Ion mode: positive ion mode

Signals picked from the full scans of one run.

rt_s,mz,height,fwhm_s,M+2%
1046,420.305,1.7e1,6,-
1046,568.542,6.5e1,13,-
1046,536.472,4.9e1,6,-
1046,933.422,2.4e1,4,-
1047,554.521,5.8e1,4,-
1047,574.486,5.0e1,3,-
1047,663.619,3.8e1,6,-
1047,551.502,3.3e1,4,-
1047,539.495,3.1e1,7,-
1047,839.372,2.7e1,3,-
1047,627.504,2.7e1,9,-
1047,495.436,1.4e1,3,-
1047,575.481,5.4e1,4,-
1047,619.549,4.4e1,9,-
1047,600.504,4.4e1,9,-
1047,273.161,4.3e1,8,-
1047,716.632,3.3e1,4,-
1047,687.609,2.8e1,3,-
1047,742.653,1.7e1,7,-
1048,718.656,3.0e1,6,-
1048,604.537,7.3e1,20,-
1048,624.590,6.4e1,3,-
1048,525.483,3.4e1,3,-
1049,662.614,6.7e1,6,-
1049,602.520,5.8e1,9,-
1049,572.479,3.5e1,8,-
1049,413.248,3.3e1,6,-
1049,732.691,3.3e1,6,-
1049,530.426,2.2e1,2,-
1049,770.765,2.0e1,3,-
1049,605.529,5.6e1,6,-
1049,686.593,4.6e1,7,-
1049,615.512,3.6e1,4,-
1049,612.600,3.0e1,8,-
1049,659.598,2.7e1,5,-
1049,773.731,1.7e1,5,-
1050,536.480,5.9e1,39,-
1050,607.552,5.2e1,9,-
1050,565.511,4.9e1,14,-
1050,567.522,4.6e1,5,-
1050,603.508,4.4e1,10,-
1050,534.461,4.1e1,4,-
1050,469.905,3.9e1,4,-
1050,532.447,3.4e1,4,-
1050,583.546,3.2e1,5,-
1050,496.453,3.0e1,13,-
1050,959.478,1.9e1,9,-
1050,562.490,6.9e1,13,-
1050,576.508,6.7e1,11,-
1050,538.497,6.4e1,8,-
1050,692.641,5.2e1,9,-
1050,614.521,4.6e1,8,-
1050,498.470,3.3e1,6,-
1050,484.455,3.2e1,5,-
1050,492.423,2.1e1,8,-
1051,674.603,6.7e1,16,-
1051,588.503,6.2e1,4,-
1051,540.509,6.0e1,11,-
1051,714.633,3.4e1,8,-
1051,547.460,3.0e1,12,-
1051,528.515,2.6e1,5,-
1051,442.270,1.8e1,4,-
1051,673.839,1.7e1,5,-
1051,646.574,6.7e1,4,-
1051,579.514,5.7e1,5,-
1051,672.579,5.5e1,6,-
1051,554.529,5.4e1,9,-
1051,553.510,5.2e1,10,-
1051,605.540,4.7e1,5,-
1051,642.558,3.9e1,3,-
1051,597.572,3.1e1,4,-
1051,611.588,3.0e1,6,-
1051,708.680,2.8e1,3,-
1051,506.439,2.5e1,17,-
1051,507.435,2.4e1,9,-
1051,537.877,1.9e1,5,-
1052,618.558,7.3e1,7,-
1052,577.500,4.8e1,7,-
1052,535.468,4.1e1,5,-
1052,549.468,4.1e1,14,-
1052,661.588,3.7e1,6,-
1052,494.436,3.4e1,3,-
1052,643.543,2.9e1,2,-
1052,217.097,1.9e1,6,-
1052,468.422,1.6e1,5,-
1052,524.478,6.6e1,3,-
1052,630.546,5.9e1,8,-
1052,540.520,5.5e1,5,-
1052,635.581,5.0e1,14,-
1052,589.501,4.9e1,11,-
1052,574.494,4.9e1,9,-
1052,631.537,4.7e1,5,-
1052,628.538,4.2e1,13,-
1053,564.509,6.7e1,17,-
1053,548.481,4.8e1,8,-
1053,560.480,4.5e1,7,-
1053,706.651,3.9e1,5,-
1053,626.503,3.1e1,5,-
1053,532.439,2.5e1,7,-
1053,550.493,6.3e1,7,-
1053,656.562,4.0e1,4,-
1053,601.499,3.4e1,6,-
1053,186.149,2.7e1,6,-
1053,673.600,2.6e1,4,-
1053,715.628,2.3e1,5,-
1053,485.325,1.4e1,3,-
1054,644.568,5.8e1,14,-
1054,686.609,5.0e1,4,-
1054,639.595,4.2e1,7,-
1054,182.189,3.9e1,10,-
1054,546.467,3.4e1,14,-
1054,149.929,1.4e1,4,-
1054,497.452,1.3e1,6,-
1054,501.820,1.2e1,4,-
1054,647.582,5.5e1,5,-
1054,419.300,2.4e1,6,-
1055,338.333,3.8e1,3,-
1055,586.492,3.8e1,4,-
1055,623.575,3.8e1,4,-
1055,692.661,3.6e1,5,-
1055,540.510,5.2e1,3,-
1055,413.245,4.3e1,4,-
1056,273.159,4.3e1,5,-
1056,186.146,3.4e1,5,-
1056,512.479,2.2e1,4,-
1056,102.132,3.8e1,8,-
1056,530.812,3.7e1,6,-
1056,215.123,3.1e1,11,-
1056,700.602,2.9e1,3,-
1056,487.341,1.4e1,4,-
1057,401.919,5.2e1,7,-
1057,504.425,1.9e1,6,-
1057,197.974,1.5e1,9,-
1057,592.540,6.9e1,4,-
1057,664.608,6.6e1,6,-
1057,554.521,5.1e1,5,-
1057,597.578,3.5e1,4,-
1057,656.576,3.3e1,7,-
1057,666.771,3.2e1,4,-
1058,574.485,3.0e1,5,-
1058,469.898,7.4e1,5,-
1058,1021.579,5.3e1,8,-
1058,702.636,3.9e1,4,-
1058,530.802,3.2e1,12,-
1058,663.615,3.0e1,3,-
1059,734.742,5.3e1,7,-
1059,1022.560,4.3e1,4,-
1059,680.632,3.4e1,9,-
1059,587.487,3.4e1,10,-
1059,716.632,3.1e1,4,-
1059,229.138,3.1e1,7,-
1059,598.786,2.6e1,13,-
1059,637.463,2.4e1,4,-
1059,539.493,2.3e1,5,-
1059,496.459,2.1e1,6,-
1059,102.097,1.6e1,8,-
1059,469.891,7.1e1,6,-
1059,652.605,5.5e1,4,-
1059,638.589,5.5e1,4,-
1059,938.685,5.1e1,7,-
1059,602.506,4.3e1,4,-
1059,692.641,3.9e1,5,-
1059,1278.592,3.9e1,2,-
1059,1075.645,2.0e1,6,-
1059,1045.662,1.6e1,6,-
1059,740.636,1.6e1,5,-
1060,273.153,3.8e1,5,-
1060,670.584,2.9e1,5,-
1060,520.455,2.9e1,4,-
1060,907.751,2.8e1,3,-
1060,580.541,6.8e1,4,-
1060,658.582,4.8e1,9,-
1060,1142.636,4.5e1,5,-
1060,1006.671,4.3e1,6,-
1061,620.557,7.1e1,5,-
1061,605.855,6.7e1,12,-
1061,870.717,4.7e1,4,-
1061,1013.741,4.1e1,8,-
1061,1081.728,3.8e1,7,-
1061,1221.635,3.8e1,7,-
1061,567.526,3.3e1,5,-
1061,1450.602,2.5e1,6,-
1061,555.537,2.1e1,4,-
1061,796.723,2.0e1,4,-
1061,786.751,1.7e1,3,-
1061,1008.690,1.6e1,4,-
1061,939.692,1.6e1,6,-
1061,954.684,1.5e1,3,-
1061,809.793,6.3e1,8,-
1061,1246.649,4.6e1,4,-
1061,1074.653,4.2e1,12,-
1061,1210.623,3.2e1,5,-
1061,703.801,2.9e1,3,-
1061,841.738,2.8e1,6,-
1061,1111.684,2.3e1,8,-
1061,848.778,2.0e1,5,-
1062,630.544,4.8e1,3,-
1062,522.465,4.4e1,7,-
1062,706.648,3.3e1,4,-
1062,1518.552,2.6e1,3,-
